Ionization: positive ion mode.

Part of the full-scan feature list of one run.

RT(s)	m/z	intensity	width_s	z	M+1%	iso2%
760	165.993	1.7e1	10	-	-	-
761	139.992	5.5e1	15	-	-	-
761	184.988	4.8e1	25	-	-	-
762	473.352	5.6e1	14	-	-	-
762	512.416	3.3e1	5	-	-	-
762	111.525	4.4e1	4	-	-	-
763	423.318	2.6e1	6	-	-	-
763	546.327	6.3e1	5	-	-	-
763	438.396	2.2e1	3	-	-	-
763	145.957	1.7e1	3	-	-	-
764	184.986	4.0e1	2	-	-	-
765	429.326	8.7e1	16	-	-	-
766	622.385	5.6e1	4	-	-	-
766	112.518	2.7e1	8	-	-	-
766	512.429	2.7e1	7	-	-	-
766	517.370	2.0e1	4	-	-	-
767	407.345	3.6e1	12	-	-	-
768	141.963	5.2e1	3	-	-	-
768	158.964	4.2e1	5	-	-	-
768	424.372	3.2e1	12	-	-	-
768	113.017	2.7e1	16	-	-	-
769	363.314	2.8e1	5	-	-	-
769	154.982	2.2e1	4	-	-	-
770	140.960	1.7e1	5	-	-	-
770	473.352	3.5e1	4	-	-	-
771	184.988	4.0e1	7	-	-	-
771	112.520	2.7e1	6	-	-	-
772	182.968	3.0e1	5	-	-	-
773	363.319	4.2e1	9	-	-	-
773	407.347	2.5e1	4	-	-	-
773	165.989	2.0e1	11	-	-	-
774	408.368	4.4e1	10	-	-	-
774	489.273	4.2e1	6	-	-	-
774	243.895	2.4e1	6	-	-	-
774	128.956	2.2e1	10	-	-	-
774	452.389	1.9e1	6	-	-	-
774	407.343	2.9e1	3	-	-	-
775	471.259	3.5e1	4	-	-	-
775	111.522	4.7e1	15	-	-	-
775	394.364	3.0e1	4	-	-	-
775	113.017	2.9e1	7	-	-	-
776	184.988	4.7e1	7	-	-	-
776	468.385	2.7e1	4	-	-	-
776	564.211	1.6e1	3	-	-	-
777	562.204	3.3e1	6	-	-	-
777	339.292	2.9e1	5	-	-	-
778	473.280	8.4e1	6	-	-	-
778	531.278	7.6e1	7	-	-	-
778	565.215	6.3e1	7	-	-	-
778	1017.591	4.7e1	4	1	43	-
778	563.207	3.5e1	6	-	-	-
778	567.217	2.5e1	5	-	-	-
778	474.271	2.3e1	3	-	-	-
778	537.249	1.8e1	4	-	-	-
779	546.332	7.6e1	4	-	-	-
779	141.963	5.3e1	8	-	-	-
779	580.334	4.0e1	4	-	-	-
779	112.517	2.8e1	6	-	-	-
779	363.320	4.9e1	3	-	-	-
779	545.388	2.5e1	6	-	-	-
779	101.070	1.7e1	3	-	-	-
780	719.865	1.6e1	4	-	-	-
781	693.462	4.7e1	5	1	46	-
781	271.088	3.8e1	3	-	-	-
781	901.502	3.6e1	3	-	-	-
781	464.226	3.3e1	4	-	-	-
781	929.441	1.9e1	4	-	-	-
781	466.232	8.4e1	3	-	-	-
781	622.378	3.6e1	5	-	-	-
782	588.379	5.3e1	3	-	-	-
782	140.997	4.2e1	16	-	-	-
782	165.992	2.0e1	5	-	-	-
782	678.492	1.6e1	7	-	-	-
782	408.368	3.1e1	5	-	-	-
782	429.331	2.8e1	7	-	-	-
782	165.995	1.6e1	7	-	-	-
783	115.970	2.7e1	7	-	-	-
783	100.013	1.8e1	42	-	-	-
783	570.473	2.2e1	12	-	-	-
783	145.964	1.7e1	5	-	-	-
784	128.957	2.3e1	3	-	-	-
784	113.020	2.2e1	5	-	-	-
785	243.891	2.8e1	4	-	-	-
785	142.994	1.6e1	6	-	-	-
786	634.460	1.9e1	5	-	-	-
786	545.395	2.9e1	4	-	-	-
787	595.307	6.4e1	3	-	-	-
787	896.518	4.7e1	6	1	41	-
787	111.522	4.4e1	17	-	-	-
787	271.193	3.6e1	3	-	-	-
787	659.385	3.6e1	5	-	-	-
787	926.452	3.0e1	4	-	-	-
787	465.727	6.7e1	5	2	92	-
787	693.472	5.4e1	4	-	-	-
787	335.271	4.1e1	4	-	-	-
787	464.226	3.6e1	3	-	-	-
787	901.987	2.4e1	3	-	-	-
787	590.434	2.1e1	7	-	-	-
787	385.292	2.0e1	4	-	-	-
788	139.991	7.0e1	40	-	-	-
